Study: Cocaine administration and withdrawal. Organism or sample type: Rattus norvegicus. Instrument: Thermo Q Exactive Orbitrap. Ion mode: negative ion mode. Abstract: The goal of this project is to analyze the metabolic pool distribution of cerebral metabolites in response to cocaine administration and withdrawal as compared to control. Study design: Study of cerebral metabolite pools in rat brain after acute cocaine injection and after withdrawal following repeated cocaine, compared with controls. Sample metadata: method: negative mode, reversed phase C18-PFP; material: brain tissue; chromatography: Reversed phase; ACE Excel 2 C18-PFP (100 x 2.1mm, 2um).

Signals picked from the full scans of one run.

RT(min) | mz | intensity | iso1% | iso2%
1.98 | 822.8 | 5.6e3 | 59 | -
1.99 | 266.0 | 3.6e4 | - | -
1.99 | 489.0 | 2.7e4 | 25 | -
1.99 | 134.0 | 1.9e4 | - | -
1.99 | 533.2 | 6.7e3 | - | -
1.99 | 430.2 | 6.6e3 | - | -
1.99 | 306.1 | 5.9e3 | - | -
1.99 | 361.2 | 5.8e3 | - | -
2.00 | 304.1 | 2.3e4 | - | -
2.00 | 300.2 | 7.2e3 | - | -
2.00 | 488.2 | 6.0e3 | - | -
2.01 | 283.3 | 7.1e3 | - | -
2.01 | 716.6 | 6.6e3 | 52 | -
2.01 | 694.5 | 2.0e4 | - | -
2.01 | 681.3 | 7.2e3 | - | -
2.01 | 477.2 | 6.7e3 | - | -
2.01 | 186.1 | 6.1e3 | - | -
2.02 | 194.1 | 2.4e4 | 15 | -
2.02 | 267.2 | 7.5e3 | - | -
2.03 | 251.2 | 9.4e3 | - | -
2.03 | 592.2 | 8.6e3 | - | -
2.03 | 402.2 | 6.0e3 | - | -
2.03 | 256.2 | 5.9e3 | - | -
2.04 | 680.3 | 1.6e4 | - | -
2.04 | 590.3 | 1.3e4 | 54 | -
2.04 | 331.2 | 7.1e3 | - | -
2.05 | 313.1 | 3.5e4 | - | -
2.05 | 178.1 | 1.7e4 | - | -
2.05 | 312.1 | 6.8e3 | - | -
2.05 | 810.2 | 2.1e4 | 42 | 20
2.05 | 215.1 | 1.8e4 | 23 | -
2.05 | 438.1 | 9.5e3 | 47 | -
2.05 | 311.2 | 6.9e3 | - | -
2.05 | 514.1 | 6.7e3 | - | -
2.05 | 406.2 | 6.0e3 | - | -
2.06 | 411.1 | 2.4e4 | 26 | -
2.06 | 728.4 | 1.1e4 | - | -
2.06 | 430.2 | 9.4e3 | - | -
2.06 | 425.2 | 6.6e3 | 37 | -
2.07 | 692.1 | 3.0e4 | 30 | 19
2.07 | 485.4 | 6.5e3 | - | -
2.07 | 930.1 | 6.2e3 | 72 | -
2.08 | 777.1 | 3.7e4 | 46 | 18
2.08 | 754.1 | 2.4e4 | 36 | 16
2.08 | 540.2 | 1.0e4 | 50 | -
2.08 | 493.3 | 7.2e3 | - | -
2.08 | 616.1 | 7.1e3 | - | -
2.08 | 182.1 | 2.1e4 | - | -
2.09 | 549.2 | 2.2e4 | 38 | -
2.09 | 680.2 | 1.8e4 | 50 | -
2.09 | 315.2 | 9.5e3 | - | -
2.09 | 502.0 | 6.6e3 | - | -
2.09 | 571.2 | 6.1e3 | - | -
2.10 | 395.2 | 1.2e4 | - | -
2.10 | 129.0 | 1.1e4 | - | -
2.10 | 434.1 | 1.1e4 | - | -
2.10 | 310.2 | 6.2e3 | - | -
2.11 | 220.2 | 8.1e3 | - | -
2.11 | 267.2 | 7.3e3 | - | -
2.11 | 766.1 | 7.0e3 | 71 | -
2.11 | 548.0 | 6.3e3 | - | -
2.12 | 363.2 | 2.3e4 | - | -
2.12 | 221.1 | 1.1e4 | - | -
2.12 | 314.2 | 8.1e3 | - | -
2.12 | 488.2 | 5.9e3 | 52 | -
2.12 | 376.8 | 3.6e4 | - | -
2.12 | 864.0 | 1.9e4 | 63 | -
2.12 | 537.1 | 1.4e4 | - | -
2.12 | 677.2 | 1.2e4 | 34 | 20
2.12 | 866.0 | 1.1e4 | 40 | 21
2.12 | 399.2 | 9.3e3 | - | -
2.12 | 538.2 | 8.7e3 | - | -
2.12 | 728.0 | 7.7e3 | - | -
2.13 | 260.1 | 2.6e4 | - | -
2.13 | 539.1 | 1.6e4 | - | -
2.13 | 675.2 | 1.5e4 | 52 | -
2.13 | 514.3 | 1.2e4 | - | -
2.13 | 348.1 | 9.3e3 | - | -
2.13 | 888.2 | 6.6e3 | - | -
2.14 | 576.3 | 2.5e4 | 38 | -
2.14 | 845.0 | 1.8e4 | 52 | -
2.14 | 707.2 | 1.3e4 | 60 | -
2.14 | 546.0 | 7.1e3 | - | -
2.14 | 614.9 | 6.7e3 | - | -
2.15 | 288.2 | 1.5e4 | - | -
2.15 | 682.3 | 1.4e4 | - | -
2.15 | 378.0 | 1.3e4 | 30 | -
2.15 | 617.1 | 7.3e3 | 55 | -
2.15 | 875.0 | 3.5e4 | 58 | 19
2.15 | 772.8 | 3.2e4 | 42 | 21
2.15 | 735.0 | 2.7e4 | 46 | -
2.15 | 644.9 | 2.4e4 | - | -
2.15 | 241.1 | 1.4e4 | - | -
2.15 | 737.3 | 1.0e4 | - | -
2.15 | 966.0 | 7.0e3 | - | -
2.16 | 598.1 | 3.4e4 | 26 | 16
2.16 | 194.1 | 3.4e4 | - | -
2.16 | 945.0 | 2.3e4 | 36 | -
2.16 | 795.1 | 2.1e4 | - | -
2.16 | 587.2 | 1.2e4 | - | -
2.16 | 810.9 | 7.7e3 | 76 | -
2.17 | 796.0 | 3.5e4 | 51 | -
2.17 | 396.2 | 2.3e4 | 30 | 17
2.17 | 454.2 | 2.3e4 | 41 | 18
2.17 | 392.1 | 1.6e4 | 28 | -
2.17 | 744.2 | 1.1e4 | - | -
2.17 | 315.2 | 8.5e3 | - | -
2.17 | 921.4 | 7.9e3 | 43 | -
2.17 | 671.3 | 6.8e3 | - | -
2.17 | 601.2 | 6.6e3 | - | -
2.17 | 896.1 | 5.9e3 | - | -
2.17 | 856.4 | 5.8e3 | - | -
2.17 | 923.6 | 5.7e3 | - | -
2.18 | 254.1 | 2.2e4 | - | -
2.18 | 603.6 | 1.8e4 | - | -
2.18 | 588.2 | 1.2e4 | 61 | -
2.18 | 880.4 | 1.1e4 | - | -
2.18 | 275.1 | 1.1e4 | - | -
2.18 | 523.9 | 1.1e4 | - | -
2.18 | 596.2 | 9.7e3 | - | -
2.18 | 686.4 | 7.5e3 | - | -
2.18 | 658.3 | 7.4e3 | - | -
2.18 | 916.1 | 7.4e3 | - | -
2.18 | 335.2 | 7.3e3 | - | -
2.18 | 692.0 | 7.1e3 | - | -
2.18 | 605.1 | 6.8e3 | - | -
2.18 | 805.1 | 6.3e3 | - | -
2.18 | 593.3 | 6.3e3 | - | -
2.18 | 475.2 | 6.2e3 | - | -
2.18 | 585.5 | 5.9e3 | - | -
2.18 | 256.2 | 5.9e3 | - | -
2.18 | 807.0 | 5.6e3 | - | -
2.18 | 647.3 | 2.9e4 | - | -
2.18 | 573.2 | 2.8e4 | - | -
2.18 | 731.2 | 2.0e4 | 47 | 19
2.18 | 727.1 | 1.8e4 | 54 | -
2.18 | 562.2 | 1.5e4 | - | -
2.18 | 563.4 | 1.3e4 | - | -
2.18 | 878.4 | 1.3e4 | 78 | -
2.18 | 253.1 | 1.2e4 | - | -
2.18 | 646.1 | 1.2e4 | - | -
2.18 | 231.0 | 1.1e4 | - | -
2.18 | 783.2 | 1.0e4 | - | -
2.18 | 857.9 | 9.1e3 | - | -
2.18 | 474.2 | 7.9e3 | - | -
2.18 | 685.4 | 7.6e3 | - | -
2.18 | 626.9 | 7.0e3 | - | -
2.18 | 959.4 | 6.2e3 | - | -
2.18 | 670.2 | 5.7e3 | - | -
2.18 | 971.0 | 5.7e3 | - | -
2.18 | 693.1 | 5.6e3 | - | -
2.19 | 548.3 | 2.6e4 | - | -
2.19 | 559.9 | 2.3e4 | - | -
2.19 | 206.2 | 1.8e4 | - | -
2.19 | 645.3 | 1.8e4 | - | -
2.19 | 849.1 | 1.7e4 | - | -
2.19 | 641.3 | 1.2e4 | - | -
2.19 | 642.3 | 1.1e4 | - | -
2.19 | 986.3 | 9.3e3 | - | -
2.19 | 316.2 | 9.2e3 | - | -
2.19 | 592.0 | 8.7e3 | - | -
2.19 | 302.2 | 8.5e3 | - | -
2.19 | 828.0 | 7.7e3 | - | -
2.19 | 884.2 | 7.5e3 | - | -
2.19 | 704.2 | 7.4e3 | - | -
2.19 | 681.2 | 7.3e3 | - | -
2.19 | 235.2 | 7.3e3 | - | -
2.19 | 473.2 | 7.0e3 | - | -
2.19 | 878.7 | 6.3e3 | - | -
2.19 | 528.2 | 6.2e3 | - | -
2.19 | 678.2 | 5.9e3 | - | -
2.19 | 500.3 | 3.9e4 | 29 | 15
2.19 | 638.4 | 3.7e4 | - | -
2.19 | 639.4 | 2.9e4 | 48 | -
2.19 | 434.3 | 2.7e4 | 40 | -
2.19 | 350.3 | 2.2e4 | 24 | -
2.19 | 844.2 | 2.2e4 | 61 | -
2.19 | 339.3 | 1.3e4 | - | -
2.19 | 864.3 | 1.2e4 | 85 | -
2.19 | 615.5 | 1.1e4 | - | -
2.19 | 559.3 | 9.5e3 | - | -
2.19 | 450.2 | 8.1e3 | - | -
2.19 | 538.2 | 7.9e3 | - | -
2.19 | 383.3 | 7.2e3 | - | -
2.19 | 438.2 | 7.1e3 | - | -
2.19 | 467.1 | 6.8e3 | - | -
2.19 | 353.3 | 6.1e3 | - | -
2.19 | 843.3 | 6.1e3 | - | -
2.19 | 800.2 | 6.0e3 | - | -
2.19 | 384.0 | 5.9e3 | - | -
2.19 | 881.5 | 5.6e3 | 81 | -
2.20 | 551.2 | 3.5e4 | 45 | 17
2.20 | 630.7 | 2.2e4 | - | -
2.20 | 706.0 | 1.7e4 | - | -
2.20 | 248.9 | 1.7e4 | - | -
2.20 | 675.2 | 1.2e4 | - | -
2.20 | 374.2 | 1.1e4 | - | -
2.20 | 904.9 | 1.1e4 | - | -
2.20 | 875.4 | 1.1e4 | - | -
2.20 | 281.2 | 1.0e4 | - | -
